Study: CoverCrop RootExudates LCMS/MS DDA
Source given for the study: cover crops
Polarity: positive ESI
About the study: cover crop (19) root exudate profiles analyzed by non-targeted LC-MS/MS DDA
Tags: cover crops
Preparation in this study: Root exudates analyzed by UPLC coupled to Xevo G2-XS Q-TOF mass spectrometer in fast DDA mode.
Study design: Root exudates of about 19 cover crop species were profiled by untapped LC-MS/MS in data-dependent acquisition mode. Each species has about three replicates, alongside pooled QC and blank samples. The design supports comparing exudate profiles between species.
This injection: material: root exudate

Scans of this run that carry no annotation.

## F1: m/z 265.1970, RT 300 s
70-100%: 100.1121 / 183.1519
30-70%: 83.0623 / 84.0444 / 101.0726 / 112.1139
10-30%: 84.0507 / 112.1057 / 112.1199 / 113.1202 / 131.0918 / 148.1126 / 165.1467 / 218.0340

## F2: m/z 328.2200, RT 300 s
70-100%: 254.2116
30-70%: 172.1375 / 254.2231
10-30%: 154.1255 / 173.1364 / 179.1107
0-10%: 97.0330 / 114.0895 / 114.1257 / 133.0972 / 170.1567 / 172.1269 / 246.1666 / 265.1578

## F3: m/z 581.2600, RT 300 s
70-100%: 306.1722 / 480.2531 / 573.4294
30-70%: 69.0359 / 308.1066 / 319.0955 / 378.1534 / 456.3048 / 468.2960 / 469.0773 / 472.3161 / 501.1557 / 519.6826 / 563.3511

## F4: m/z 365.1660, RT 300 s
70-100%: 307.1529 / 347.1848
10-30%: 289.1472
0-10%: 176.0839 / 176.0950 / 249.1061 / 289.1623 / 290.1467 / 303.1933 / 308.1599 / 329.1736 / 330.1824 / 348.1859 / 348.1980

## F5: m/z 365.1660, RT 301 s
70-100%: 307.1548 / 347.1848
10-30%: 289.1425
0-10%: 176.0779 / 176.0885 / 194.0947 / 249.1115 / 265.1406 / 285.1876 / 303.2033 / 308.1595 / 329.1750 / 348.1874

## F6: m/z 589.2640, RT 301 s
70-100%: 481.6894
30-70%: 205.0753 / 307.1610 / 439.1514 / 478.0642 / 480.6504 / 497.7929 / 498.9034 / 508.0676 / 554.1856 / 580.3637
10-30%: 114.0921 / 283.1313 / 461.3468

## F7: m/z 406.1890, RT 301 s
70-100%: 365.1952
10-30%: 366.1967
0-10%: 307.1516 / 347.1851

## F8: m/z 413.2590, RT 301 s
70-100%: 114.0938
30-70%: 196.1736 / 268.2180
10-30%: 115.0920 / 115.1035 / 155.1331 / 203.0450 / 209.1692 / 212.1717 / 213.2090 / 220.1860 / 277.2327 / 322.2486 / 326.2902

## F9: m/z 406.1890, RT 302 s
70-100%: 365.1949
10-30%: 366.2026
0-10%: 347.1742 / 347.1918

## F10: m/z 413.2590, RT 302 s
70-100%: 114.0918
10-30%: 96.0846 / 182.1014 / 182.1631 / 210.1465 / 213.1971 / 227.1784 / 228.1575 / 228.1661 / 251.2234 / 268.2163 / 268.7154 / 323.2436 / 326.2758

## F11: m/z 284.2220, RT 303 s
70-100%: 121.0315 / 149.0219 / 149.0292 / 150.0245
30-70%: 107.0877 / 122.0356 / 150.0342 / 151.0265 / 166.1614 / 209.0780
10-30%: 67.0526 / 139.0792 / 184.1629 / 221.1243

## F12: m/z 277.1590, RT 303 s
70-100%: 201.0477 / 260.1997
30-70%: 108.0751 / 134.0470 / 136.0063 / 143.0787 / 144.0677 / 155.0266 / 177.1046 / 181.0401 / 201.0555 / 232.2217 / 235.1393
10-30%: 190.9568

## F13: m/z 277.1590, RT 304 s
70-100%: 201.0457
30-70%: 261.2202
10-30%: 99.0760 / 123.0664 / 127.0777 / 137.0073 / 147.0007 / 173.0536 / 183.0816 / 191.0136 / 201.0527 / 245.0091 / 260.1429 / 260.2140

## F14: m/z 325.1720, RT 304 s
70-100%: 205.1229
30-70%: 133.0994 / 135.0798 / 145.1030 / 163.1133 / 165.0921 / 203.1444 / 233.1256
10-30%: 91.0581 / 119.0849 / 147.0809 / 161.0986 / 179.1060 / 206.1296

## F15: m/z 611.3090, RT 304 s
70-100%: 476.1206
30-70%: 319.2067 / 356.0645 / 420.0944 / 593.3511

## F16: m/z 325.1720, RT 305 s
70-100%: 205.1245
10-30%: 107.0854 / 135.1184 / 145.0309 / 149.0962 / 159.0798 / 159.1207 / 161.1309 / 161.1398 / 173.1366 / 175.1519 / 179.1071 / 187.1072 / 221.1583

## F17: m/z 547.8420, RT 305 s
70-100%: 206.0714 / 483.8386
30-70%: 426.2541 / 464.2412 / 530.3492

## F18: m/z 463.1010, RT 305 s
70-100%: 210.1522 / 247.0635 / 268.2148 / 277.0768 / 331.0404
30-70%: 112.1104 / 114.0965 / 164.0788 / 240.1387 / 267.2054 / 268.2267 / 322.2617 / 347.1126 / 365.1637

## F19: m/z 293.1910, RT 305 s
70-100%: 112.1143
30-70%: 129.0655
10-30%: 112.0390 / 113.1182 / 182.1197 / 211.1453 / 211.1592 / 276.2013
0-10%: 93.0724 / 112.0504 / 113.1112 / 154.0600 / 218.1993 / 276.1421

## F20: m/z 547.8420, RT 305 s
70-100%: 365.1649

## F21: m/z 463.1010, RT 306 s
70-100%: 112.1128 / 220.1913
30-70%: 122.0639 / 129.0565 / 196.1342 / 205.1336 / 278.0896 / 333.2728 / 375.0800 / 405.2201
10-30%: 114.0907 / 276.7216 / 445.2870 / 454.3400

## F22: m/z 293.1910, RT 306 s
70-100%: 112.1108 / 129.0683
30-70%: 112.1199 / 211.1452
10-30%: 55.0570 / 83.0889 / 91.0517 / 112.0402 / 112.0827 / 114.0942 / 116.0830 / 167.0922 / 211.0651 / 211.0745

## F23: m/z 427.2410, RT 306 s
70-100%: 329.0870
30-70%: 112.1069 / 112.1146 / 114.0899 / 155.1120 / 164.1451 / 192.1766 / 210.1465 / 226.1503 / 301.0537 / 391.2458 / 409.1931 / 409.2567 / 409.2771

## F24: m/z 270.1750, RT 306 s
70-100%: 156.1034
30-70%: 74.0259 / 114.0939 / 115.1135 / 142.1256 / 252.1744
10-30%: 55.0582 / 84.0912 / 97.1011 / 99.0865 / 114.0609 / 125.0655 / 145.1013 / 189.1432

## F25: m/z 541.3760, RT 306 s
70-100%: 114.0911
30-70%: 228.1610 / 340.2620 / 341.2384 / 523.3917
10-30%: 166.1302 / 210.1594 / 227.1756 / 228.2005 / 279.2076 / 300.2716 / 341.2564 / 396.3299 / 524.3747

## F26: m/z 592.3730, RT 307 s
70-100%: 133.0857
30-70%: 177.1139 / 575.3662
10-30%: 89.0591 / 131.0710 / 221.1421
0-10%: 117.0950 / 143.1151 / 175.1026 / 205.1514 / 283.1782 / 327.2001 / 395.1843 / 414.7022

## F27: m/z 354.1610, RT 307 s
70-100%: 296.1568
10-30%: 80.0328 / 97.0410 / 104.0259 / 112.1153 / 164.8742 / 178.0671 / 186.0332 / 196.0711 / 227.1916 / 231.9794 / 272.1744 / 291.1339 / 297.1609

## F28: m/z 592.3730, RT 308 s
70-100%: 133.0874
30-70%: 89.0609 / 177.1124 / 575.3641
10-30%: 195.1297 / 231.1584 / 576.3674
0-10%: 89.0673 / 143.1098 / 178.1120 / 221.1417 / 239.1501 / 265.1647 / 283.1839

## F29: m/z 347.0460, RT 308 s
70-100%: 149.0275 / 307.1502
10-30%: 100.1152 / 114.1026 / 171.0104 / 207.0633 / 207.0738 / 212.9766 / 229.0423 / 229.0522 / 229.0726 / 248.1615 / 249.1190 / 307.1674

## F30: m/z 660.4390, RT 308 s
70-100%: 606.6904
30-70%: 86.1053 / 157.1059 / 220.9555 / 302.0776 / 376.8975 / 380.1079 / 468.7957 / 473.5493 / 498.0484 / 563.5160 / 614.3159 / 651.4421
10-30%: 556.1154
